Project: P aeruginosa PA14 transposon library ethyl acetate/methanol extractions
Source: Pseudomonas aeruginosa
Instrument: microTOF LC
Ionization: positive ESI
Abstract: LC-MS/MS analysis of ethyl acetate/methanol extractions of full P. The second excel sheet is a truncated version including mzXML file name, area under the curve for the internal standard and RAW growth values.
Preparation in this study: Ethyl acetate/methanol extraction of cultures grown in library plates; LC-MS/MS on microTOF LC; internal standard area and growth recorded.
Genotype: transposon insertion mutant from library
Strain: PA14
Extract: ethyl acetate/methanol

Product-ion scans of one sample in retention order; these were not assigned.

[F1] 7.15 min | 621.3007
|| m/e || Rel. Int. ||
|| 509.1799 || 100 ||
|| 223.0499 || 55 ||
|| 279.1126 || 46 ||
|| 453.1217 || 32 ||
|| 271.2059 || 20 ||
|| 215.1431 || 20 ||
|| 510.1884 || 16 ||
|| 224.0549 || 14 ||
|| 241.0625 || 14 ||
|| 565.2325 || 12 ||
|| 243.1757 || 11 ||
|| 397.0573 || 10 ||
|| 175.0154 || 9 ||
|| 199.1422 || 8 ||
|| 297.1345 || 8 ||
|| 197.1309 || 8 ||
|| 619.3594 || 7 ||
|| 287.1756 || 7 ||

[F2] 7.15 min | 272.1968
|| m/e || Rel. Int. ||
|| 272.2003 || 100 ||
|| 184.0742 || 55 ||
|| 159.0652 || 47 ||
|| 270.1862 || 35 ||
|| 185.0817 || 32 ||
|| 186.0860 || 31 ||
|| 172.0770 || 23 ||
|| 175.0630 || 16 ||
|| 173.0783 || 16 ||
|| 215.1088 || 9 ||
|| 212.1462 || 9 ||
|| 160.0582 || 8 ||
|| 204.8752 || 8 ||
|| 198.0939 || 8 ||
|| 158.0485 || 8 ||
|| 200.0953 || 6 ||
|| 170.9465 || 5 ||
|| 176.0680 || 5 ||

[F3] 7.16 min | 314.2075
|| m/e || Rel. Int. ||
|| 314.2120 || 100 ||
|| 175.0618 || 56 ||
|| 186.0537 || 24 ||
|| 188.0694 || 20 ||
|| 147.0598 || 16 ||
|| 93.0644 || 12 ||
|| 184.0788 || 11 ||
|| 218.2614 || 11 ||
|| 312.2185 || 9 ||
|| 187.0537 || 9 ||
|| 216.1103 || 9 ||
|| 196.0762 || 9 ||
|| 146.0623 || 8 ||
|| 183.0631 || 8 ||
|| 159.0679 || 8 ||
|| 213.0849 || 7 ||
|| 268.2088 || 7 ||
|| 160.0824 || 7 ||

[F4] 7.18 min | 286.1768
|| m/e || Rel. Int. ||
|| 286.1798 || 100 ||
|| 175.0617 || 68 ||
|| 186.0563 || 62 ||
|| 146.0576 || 23 ||
|| 188.0697 || 16 ||
|| 187.0555 || 10 ||
|| 174.0543 || 8 ||
|| 147.0658 || 7 ||
|| 202.0849 || 6 ||
|| 159.0634 || 5 ||
|| 176.0628 || 5 ||
|| 212.1021 || 4 ||
|| 201.0795 || 4 ||
|| 184.0788 || 4 ||
|| 198.0962 || 4 ||
|| 227.0850 || 3 ||
|| 158.1529 || 3 ||
|| 162.0483 || 3 ||

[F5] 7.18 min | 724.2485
|| m/e || Rel. Int. ||
|| 683.2283 || 100 ||
|| 685.2284 || 55 ||
|| 684.2344 || 46 ||
|| 667.1922 || 14 ||
|| 686.2426 || 13 ||
|| 399.0818 || 10 ||
|| 669.1924 || 9 ||
|| 359.0506 || 9 ||
|| 627.1625 || 8 ||
|| 417.1017 || 8 ||
|| 381.0620 || 7 ||
|| 223.0497 || 7 ||
|| 630.1734 || 6 ||
|| 319.1516 || 6 ||
|| 333.0319 || 6 ||
|| 435.1269 || 6 ||
|| 415.0980 || 6 ||
|| 721.3660 || 5 ||

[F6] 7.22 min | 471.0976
|| m/e || Rel. Int. ||
|| 172.1157 || 100 ||
|| 171.8899 || 11 ||
|| 268.0215 || 11 ||
|| 173.1290 || 9 ||
|| 286.0336 || 9 ||
|| 239.9938 || 9 ||
|| 128.1497 || 9 ||
|| 129.1444 || 8 ||
|| 211.0618 || 7 ||
|| 284.0105 || 7 ||
|| 302.0446 || 7 ||
|| 330.1656 || 7 ||
|| 389.1931 || 7 ||
|| 116.0639 || 6 ||
|| 248.0388 || 6 ||
|| 130.1533 || 6 ||
|| 469.4027 || 5 ||
|| 174.1116 || 5 ||

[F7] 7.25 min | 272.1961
|| m/e || Rel. Int. ||
|| 272.1995 || 100 ||
|| 159.0675 || 48 ||
|| 270.1808 || 47 ||
|| 185.0845 || 24 ||
|| 175.0613 || 23 ||
|| 184.0782 || 21 ||
|| 147.0676 || 14 ||
|| 172.0780 || 14 ||
|| 160.0716 || 11 ||
|| 200.1224 || 6 ||
|| 186.0775 || 6 ||
|| 188.0741 || 4 ||
|| 173.0822 || 4 ||
|| 202.0839 || 4 ||
|| 257.0943 || 4 ||
|| 117.0547 || 3 ||
|| 135.0042 || 3 ||
|| 169.0849 || 3 ||

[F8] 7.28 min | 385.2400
|| m/e || Rel. Int. ||
|| 273.1193 || 100 ||
|| 160.9932 || 68 ||
|| 385.2456 || 46 ||
|| 275.1151 || 25 ||
|| 102.0099 || 23 ||
|| 274.1184 || 19 ||
|| 286.1835 || 9 ||
|| 126.0439 || 7 ||
|| 276.1266 || 7 ||
|| 382.2745 || 7 ||
|| 84.9834 || 6 ||
|| 143.9687 || 5 ||
|| 231.1009 || 5 ||
|| 172.1317 || 5 ||
|| 118.9658 || 5 ||
|| 368.3772 || 5 ||
|| 175.1302 || 5 ||
|| 290.0026 || 5 ||

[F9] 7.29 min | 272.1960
|| m/e || Rel. Int. ||
|| 272.1993 || 100 ||
|| 159.0669 || 53 ||
|| 270.1827 || 35 ||
|| 184.0768 || 21 ||
|| 172.0743 || 17 ||
|| 185.0834 || 14 ||
|| 175.0663 || 9 ||
|| 173.0811 || 9 ||
|| 198.0903 || 9 ||
|| 168.0813 || 8 ||
|| 160.0632 || 5 ||
|| 186.0862 || 4 ||
|| 104.0451 || 3 ||
|| 161.0757 || 3 ||
|| 176.0677 || 3 ||
|| 199.0851 || 3 ||
|| 228.1121 || 3 ||
|| 133.0631 || 3 ||

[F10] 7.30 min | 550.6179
|| m/e || Rel. Int. ||
|| 550.6226 || 100 ||
|| 286.1894 || 17 ||
|| 298.3445 || 15 ||
|| 385.2533 || 11 ||
|| 195.1221 || 10 ||
|| 379.1721 || 10 ||
|| 313.2568 || 10 ||
|| 258.1475 || 9 ||
|| 363.1476 || 8 ||
|| 272.2004 || 8 ||
|| 439.2093 || 8 ||
|| 382.2067 || 8 ||
|| 534.3835 || 8 ||
|| 218.1669 || 7 ||
|| 188.0772 || 7 ||
|| 293.1699 || 7 ||
|| 531.4259 || 7 ||
|| 509.3038 || 6 ||

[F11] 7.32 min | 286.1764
|| m/e || Rel. Int. ||
|| 286.1801 || 100 ||
|| 186.0547 || 84 ||
|| 175.0606 || 82 ||
|| 188.0684 || 31 ||
|| 147.0662 || 20 ||
|| 202.0821 || 16 ||
|| 159.0679 || 13 ||
|| 184.0723 || 9 ||
|| 146.0580 || 9 ||
|| 187.0600 || 8 ||
|| 200.0698 || 7 ||
|| 176.0677 || 7 ||
|| 185.0868 || 6 ||
|| 172.0801 || 6 ||
|| 130.0649 || 5 ||
|| 119.0700 || 4 ||
|| 174.0543 || 4 ||
|| 158.0587 || 4 ||

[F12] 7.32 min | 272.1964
|| m/e || Rel. Int. ||
|| 272.1989 || 100 ||
|| 159.0680 || 29 ||
|| 184.0755 || 26 ||
|| 172.0736 || 25 ||
|| 270.1838 || 24 ||
|| 185.0827 || 19 ||
|| 186.0935 || 9 ||
|| 147.0663 || 7 ||
|| 175.0588 || 6 ||
|| 160.0728 || 5 ||
|| 188.0732 || 5 ||
|| 168.0732 || 4 ||
|| 170.0528 || 4 ||
|| 263.1699 || 3 ||
|| 173.0785 || 3 ||
|| 156.0754 || 2 ||
|| 155.0658 || 2 ||
|| 242.1608 || 2 ||

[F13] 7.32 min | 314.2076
|| m/e || Rel. Int. ||
|| 314.2099 || 100 ||
|| 175.0615 || 79 ||
|| 188.0684 || 45 ||
|| 186.0535 || 27 ||
|| 147.0621 || 12 ||
|| 174.0524 || 12 ||
|| 176.0698 || 11 ||
|| 312.1950 || 10 ||
|| 146.0618 || 10 ||
|| 202.0838 || 10 ||
|| 162.0511 || 9 ||
|| 189.0852 || 9 ||
|| 185.0781 || 8 ||
|| 245.1756 || 7 ||
|| 254.1896 || 7 ||
|| 258.1415 || 7 ||
|| 172.0735 || 6 ||
|| 159.0590 || 6 ||

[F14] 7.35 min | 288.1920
|| m/e || Rel. Int. ||
|| 288.1954 || 100 ||
|| 286.1798 || 56 ||
|| 186.0557 || 34 ||
|| 175.0604 || 32 ||
|| 188.0684 || 12 ||
|| 146.0591 || 7 ||
|| 147.0628 || 7 ||
|| 176.0661 || 5 ||
|| 159.0706 || 4 ||
|| 202.0871 || 4 ||
|| 187.0541 || 4 ||
|| 189.0752 || 3 ||
|| 104.0454 || 3 ||
|| 198.0875 || 3 ||
|| 162.0522 || 3 ||
|| 172.0766 || 2 ||
|| 203.0912 || 2 ||
|| 200.0728 || 2 ||

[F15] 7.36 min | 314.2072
|| m/e || Rel. Int. ||
|| 314.2094 || 100 ||
|| 175.0642 || 58 ||
|| 188.0700 || 22 ||
|| 159.0621 || 19 ||
|| 312.1938 || 17 ||
|| 146.0647 || 16 ||
|| 160.0666 || 11 ||
|| 202.0899 || 9 ||
|| 189.0764 || 8 ||
|| 199.1860 || 8 ||
|| 261.1475 || 8 ||
|| 192.0719 || 7 ||
|| 119.0772 || 7 ||
|| 172.0836 || 7 ||
|| 199.0961 || 7 ||
|| 198.0868 || 7 ||
|| 147.0678 || 6 ||
|| 201.0757 || 6 ||

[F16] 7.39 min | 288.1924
|| m/e || Rel. Int. ||
|| 288.1952 || 100 ||
|| 286.1787 || 52 ||
|| 175.0611 || 33 ||
|| 186.0543 || 31 ||
|| 188.0685 || 16 ||
|| 146.0605 || 9 ||
|| 176.0625 || 7 ||
|| 187.0565 || 6 ||
|| 200.0684 || 6 ||
|| 147.0642 || 5 ||
|| 202.0796 || 5 ||
|| 159.0674 || 5 ||
|| 189.0774 || 3 ||
|| 184.0708 || 3 ||
|| 198.0898 || 3 ||
|| 172.0732 || 3 ||
|| 201.0678 || 3 ||
|| 174.0508 || 2 ||

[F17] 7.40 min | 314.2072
|| m/e || Rel. Int. ||
|| 314.2082 || 100 ||
|| 174.0504 || 34 ||
|| 176.0655 || 26 ||
|| 188.0699 || 25 ||
|| 173.0863 || 20 ||
|| 175.0624 || 19 ||
|| 312.1974 || 19 ||
|| 159.0620 || 14 ||
|| 187.0602 || 14 ||
|| 146.0577 || 12 ||
|| 169.0928 || 11 ||
|| 186.0601 || 11 ||
|| 312.3332 || 10 ||
|| 253.1130 || 10 ||
|| 155.0654 || 9 ||
|| 224.1004 || 9 ||
|| 189.0736 || 9 ||
|| 198.0849 || 9 ||

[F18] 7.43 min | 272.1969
|| m/e || Rel. Int. ||
|| 272.1988 || 100 ||
|| 270.1843 || 77 ||
|| 184.0735 || 46 ||
|| 159.0658 || 45 ||
|| 185.0827 || 15 ||
|| 172.0718 || 13 ||
|| 175.0625 || 9 ||
|| 160.0699 || 8 ||
|| 188.0822 || 6 ||
|| 158.0488 || 5 ||
|| 146.0610 || 4 ||
|| 184.8876 || 4 ||
|| 186.0745 || 4 ||
|| 200.1017 || 4 ||
|| 161.0761 || 4 ||
|| 162.0565 || 4 ||
|| 169.0851 || 4 ||
|| 173.0840 || 3 ||

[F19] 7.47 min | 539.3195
|| m/e || Rel. Int. ||
|| 537.3940 || 100 ||
|| 497.2751 || 30 ||
|| 258.1534 || 13 ||
|| 300.1876 || 10 ||
|| 189.1247 || 9 ||
|| 286.1810 || 7 ||
|| 536.5704 || 6 ||
|| 186.0864 || 6 ||
|| 370.2050 || 5 ||
|| 260.1504 || 5 ||
|| 276.1710 || 4 ||
|| 429.2718 || 4 ||
|| 158.9643 || 4 ||
|| 498.2845 || 4 ||
|| 441.2203 || 3 ||

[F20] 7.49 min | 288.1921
|| m/e || Rel. Int. ||
|| 286.1804 || 100 ||
|| 175.0624 || 69 ||
|| 186.0550 || 53 ||
|| 188.0677 || 22 ||
|| 187.0602 || 19 ||
|| 159.0677 || 15 ||
|| 176.0655 || 10 ||
|| 146.0597 || 9 ||
|| 147.0721 || 8 ||
|| 130.0633 || 8 ||
|| 184.0856 || 8 ||
|| 202.0894 || 8 ||
|| 198.0870 || 6 ||
|| 174.0533 || 6 ||
|| 162.0571 || 5 ||
|| 105.0495 || 5 ||
|| 185.0791 || 4 ||
|| 177.0567 || 4 ||

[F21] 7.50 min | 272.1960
|| m/e || Rel. Int. ||
|| 272.2001 || 100 ||
|| 270.1882 || 62 ||
|| 184.0753 || 48 ||
|| 159.0694 || 43 ||
|| 172.0749 || 17 ||
|| 173.0819 || 13 ||
|| 160.0744 || 11 ||
|| 185.0838 || 10 ||
|| 188.0720 || 9 ||
|| 186.0866 || 8 ||
|| 198.0997 || 8 ||
|| 175.0664 || 7 ||
|| 156.0842 || 5 ||
|| 168.0725 || 4 ||
|| 130.0810 || 4 ||
|| 121.0822 || 3 ||
|| 192.0725 || 3 ||
|| 169.0857 || 3 ||

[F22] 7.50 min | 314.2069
|| m/e || Rel. Int. ||
|| 175.0653 || 100 ||
|| 188.0715 || 93 ||
|| 146.0598 || 71 ||
|| 186.0569 || 53 ||
|| 258.2108 || 45 ||
|| 172.0744 || 44 ||
|| 312.2133 || 42 ||
|| 133.0493 || 40 ||
|| 147.0606 || 38 ||
|| 210.1282 || 38 ||
|| 202.0851 || 36 ||
|| 148.0672 || 35 ||
|| 159.0768 || 34 ||
|| 176.0650 || 33 ||
|| 203.0829 || 33 ||
|| 228.8888 || 33 ||
|| 189.0720 || 29 ||
|| 227.0938 || 29 ||

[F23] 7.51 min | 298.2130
|| m/e || Rel. Int. ||
|| 298.2169 || 100 ||
|| 160.0671 || 22 ||
|| 159.0675 || 17 ||
|| 172.0742 || 10 ||
|| 226.1199 || 9 ||
|| 197.0693 || 8 ||
|| 255.1879 || 8 ||
|| 173.0843 || 7 ||
|| 198.0997 || 6 ||
|| 184.0832 || 6 ||
|| 185.0898 || 6 ||

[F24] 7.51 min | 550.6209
|| m/e || Rel. Int. ||
|| 550.6272 || 100 ||
|| 286.1778 || 21 ||
|| 298.3459 || 16 ||
|| 186.0777 || 9 ||
|| 95.0865 || 8 ||
|| 457.2078 || 7 ||
|| 183.0986 || 7 ||
|| 440.2046 || 7 ||
|| 260.1708 || 6 ||
|| 379.2119 || 6 ||
|| 198.0959 || 6 ||
|| 258.1698 || 5 ||
|| 547.3792 || 5 ||

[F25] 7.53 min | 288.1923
|| m/e || Rel. Int. ||
|| 288.1960 || 100 ||
|| 286.1834 || 49 ||
|| 175.0608 || 28 ||
|| 186.0592 || 20 ||
|| 202.0857 || 11 ||
|| 146.0574 || 11 ||
|| 176.0684 || 11 ||
|| 188.0712 || 9 ||
|| 200.0696 || 9 ||
|| 198.0891 || 7 ||
|| 147.0632 || 5 ||
|| 184.0661 || 5 ||
|| 172.0779 || 3 ||
|| 159.0703 || 3 ||
|| 174.0724 || 3 ||
|| 187.0542 || 3 ||
|| 237.1006 || 3 ||
|| 162.0492 || 3 ||

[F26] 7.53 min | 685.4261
|| m/e || Rel. Int. ||
|| 685.4357 || 100 ||
|| 496.2808 || 5 ||
|| 664.4627 || 4 ||
|| 683.4701 || 4 ||
|| 154.1078 || 4 ||

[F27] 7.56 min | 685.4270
|| m/e || Rel. Int. ||
|| 685.4351 || 100 ||
|| 630.8002 || 2 ||
|| 514.3476 || 2 ||
|| 604.5208 || 2 ||
|| 260.1605 || 2 ||
|| 656.5114 || 2 ||
|| 400.7983 || 2 ||
|| 497.2746 || 2 ||
|| 682.1700 || 1 ||
|| 581.2260 || 1 ||
|| 646.3598 || 1 ||
|| 683.4691 || 1 ||
|| 440.1812 || 1 ||
|| 441.3602 || 1 ||
|| 613.3606 || 1 ||
|| 552.3669 || 1 ||
|| 682.4261 || 1 ||

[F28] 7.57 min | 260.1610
|| m/e || Rel. Int. ||
|| 175.0628 || 100 ||
|| 188.0763 || 18 ||
|| 146.0600 || 14 ||
|| 176.0703 || 14 ||
|| 147.0683 || 13 ||
|| 130.0810 || 9 ||
|| 93.0526 || 9 ||
|| 159.0526 || 9 ||
|| 162.0577 || 9 ||
|| 187.0528 || 8 ||
|| 190.0813 || 8 ||
|| 173.0792 || 7 ||
|| 174.0557 || 7 ||
|| 186.0950 || 5 ||
|| 199.1327 || 5 ||
|| 189.0895 || 5 ||
|| 119.0707 || 5 ||
|| 188.1657 || 5 ||

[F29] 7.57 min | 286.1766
|| m/e || Rel. Int. ||
|| 175.0632 || 100 ||
|| 186.0545 || 86 ||
|| 147.0707 || 27 ||
|| 188.0674 || 26 ||
|| 146.0621 || 20 ||
|| 176.0710 || 18 ||
|| 162.0757 || 17 ||
|| 202.2118 || 15 ||
|| 201.0739 || 13 ||
|| 159.0687 || 12 ||
|| 160.0833 || 12 ||
|| 187.0528 || 12 ||
|| 174.0617 || 11 ||
|| 172.0789 || 11 ||
|| 182.0909 || 10 ||
|| 214.0828 || 10 ||
|| 284.1558 || 10 ||
|| 284.3282 || 10 ||

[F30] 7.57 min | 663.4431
|| m/e || Rel. Int. ||
|| 551.3331 || 100 ||
|| 495.2704 || 89 ||
|| 439.2032 || 53 ||
|| 607.3890 || 43 ||
|| 496.2661 || 32 ||
|| 440.2151 || 25 ||
|| 383.1402 || 23 ||
|| 553.3337 || 18 ||
|| 608.3958 || 15 ||
|| 552.3375 || 13 ||
|| 629.4083 || 11 ||
|| 123.1177 || 9 ||
|| 311.2990 || 9 ||
|| 375.1886 || 9 ||
|| 417.1946 || 9 ||
|| 441.2129 || 9 ||
|| 251.0503 || 9 ||
|| 307.1145 || 9 ||
